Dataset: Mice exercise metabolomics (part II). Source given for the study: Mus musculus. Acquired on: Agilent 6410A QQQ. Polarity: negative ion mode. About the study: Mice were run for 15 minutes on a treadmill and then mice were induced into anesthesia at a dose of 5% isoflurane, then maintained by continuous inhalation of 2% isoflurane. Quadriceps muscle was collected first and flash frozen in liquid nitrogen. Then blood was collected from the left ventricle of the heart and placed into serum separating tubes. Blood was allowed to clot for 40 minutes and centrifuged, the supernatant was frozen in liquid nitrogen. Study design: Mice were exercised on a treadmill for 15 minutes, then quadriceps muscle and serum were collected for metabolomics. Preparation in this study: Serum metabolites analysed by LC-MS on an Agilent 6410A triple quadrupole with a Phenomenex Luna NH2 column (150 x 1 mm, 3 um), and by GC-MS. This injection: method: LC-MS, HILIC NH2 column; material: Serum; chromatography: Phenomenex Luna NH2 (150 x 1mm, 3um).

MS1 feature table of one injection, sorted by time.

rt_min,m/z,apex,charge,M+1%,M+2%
26.37,198.958,1.1e3,-,-,-
26.37,380.910,9.9e2,-,-,-
26.37,325.021,8.4e2,-,-,-
26.37,134.899,7.3e2,-,-,-
26.39,318.892,7.5e2,-,-,-
26.39,372.980,6.8e2,-,-,-
26.40,272.888,1.6e3,-,-,-
26.40,208.073,1.1e3,-,-,-
26.42,211.935,7.3e2,-,-,-
26.44,155.951,1.6e3,-,-,-
26.44,199.810,1.1e3,-,-,-
26.44,115.080,7.3e2,-,-,-
26.45,332.920,1.8e3,-,-,-
26.45,162.844,1.5e3,-,-,-
26.45,289.913,1.0e3,-,-,-
26.47,211.940,7.6e2,-,-,-
26.49,487.284,1.1e3,-,-,-
26.49,395.872,8.0e2,-,-,-
26.50,272.891,1.5e3,-,-,-
26.50,116.969,1.1e3,-,-,-
26.50,503.282,9.8e2,-,-,-
26.50,290.914,6.7e2,-,-,-
26.52,197.814,1.8e3,-,-,-
26.52,276.938,1.6e3,-,-,-
26.52,311.917,1.6e3,-,-,-
26.52,157.129,1.5e3,-,-,-
26.52,143.112,1.1e3,-,-,-
26.52,186.978,9.2e2,-,-,-
26.52,477.263,7.5e2,-,-,-
26.52,173.082,6.7e2,-,-,-
26.54,155.954,1.7e3,-,-,-
26.54,880.023,8.1e2,-,-,-
26.54,221.851,8.0e2,-,-,-
26.54,504.279,6.7e2,-,-,-
26.55,310.906,2.1e3,-,-,-
26.55,260.923,1.2e3,-,-,-
26.55,352.861,8.6e2,-,-,-
26.55,339.035,7.9e2,-,-,-
26.57,259.925,1.6e3,-,-,-
26.57,196.910,1.4e3,-,-,-
26.57,198.958,1.1e3,-,-,-
26.57,289.917,9.3e2,-,-,-
26.59,314.909,1.8e3,-,-,-
26.59,174.065,1.1e3,-,-,-
26.59,115.083,8.3e2,-,-,-
26.59,230.925,8.0e2,-,-,-
26.59,134.903,6.6e2,-,-,-
26.60,162.843,1.8e3,-,-,-
26.60,253.021,8.3e2,-,-,-
26.60,259.822,7.6e2,-,-,-
26.60,1040.027,6.5e2,-,-,-
26.62,193.059,9.5e2,-,-,-
26.62,379.910,6.9e2,-,-,-
26.65,160.847,1.7e3,-,-,-
26.67,198.965,1.3e3,-,-,-
26.69,195.822,2.0e3,-,-,-
26.69,259.929,1.6e3,-,-,-
26.69,209.075,8.2e2,-,-,-
26.70,501.267,1.0e3,-,-,-
26.70,318.897,7.4e2,-,-,-
26.72,249.042,2.1e3,-,-,-
26.72,261.063,1.8e3,-,-,-
26.72,176.051,1.5e3,-,-,-
26.72,59.018,8.8e2,-,-,-
26.72,472.248,7.8e2,-,-,-
26.72,274.057,6.7e2,-,-,-
26.72,333.801,6.6e2,-,-,-
26.74,162.847,1.6e3,-,-,-
26.74,156.951,1.4e3,-,-,-
26.74,283.274,1.4e3,1,28,-
26.74,461.276,1.2e3,-,-,-
26.74,196.914,1.1e3,-,-,-
26.74,432.268,6.8e2,-,-,-
26.74,250.048,6.7e2,-,-,-
26.75,297.828,2.1e3,-,-,-
26.75,268.905,9.3e2,-,-,-
26.75,177.047,7.9e2,-,-,-
26.75,529.299,6.9e2,-,-,-
26.77,477.272,1.3e3,-,-,-
26.77,221.850,1.3e3,-,-,-
26.77,134.899,1.0e3,-,-,-
26.77,193.063,9.3e2,-,-,-
26.77,331.924,8.9e2,-,-,-
26.79,209.941,2.0e3,-,-,-
26.79,160.850,1.3e3,-,-,-
26.79,290.910,9.4e2,-,-,-
26.79,271.168,8.0e2,-,-,-
26.79,256.242,6.7e2,-,-,-
26.80,155.956,1.7e3,-,-,-
26.80,115.085,9.7e2,-,-,-
26.80,338.907,9.0e2,-,-,-
26.80,290.916,7.8e2,-,-,-
26.80,211.943,7.4e2,-,-,-
26.84,314.912,1.5e3,-,-,-
26.84,171.146,1.4e3,-,-,-
26.84,470.260,1.0e3,-,-,-
26.84,416.275,9.7e2,-,-,-
26.84,345.099,8.0e2,-,-,-
26.84,315.263,8.0e2,-,-,-
26.84,434.306,7.9e2,-,-,-
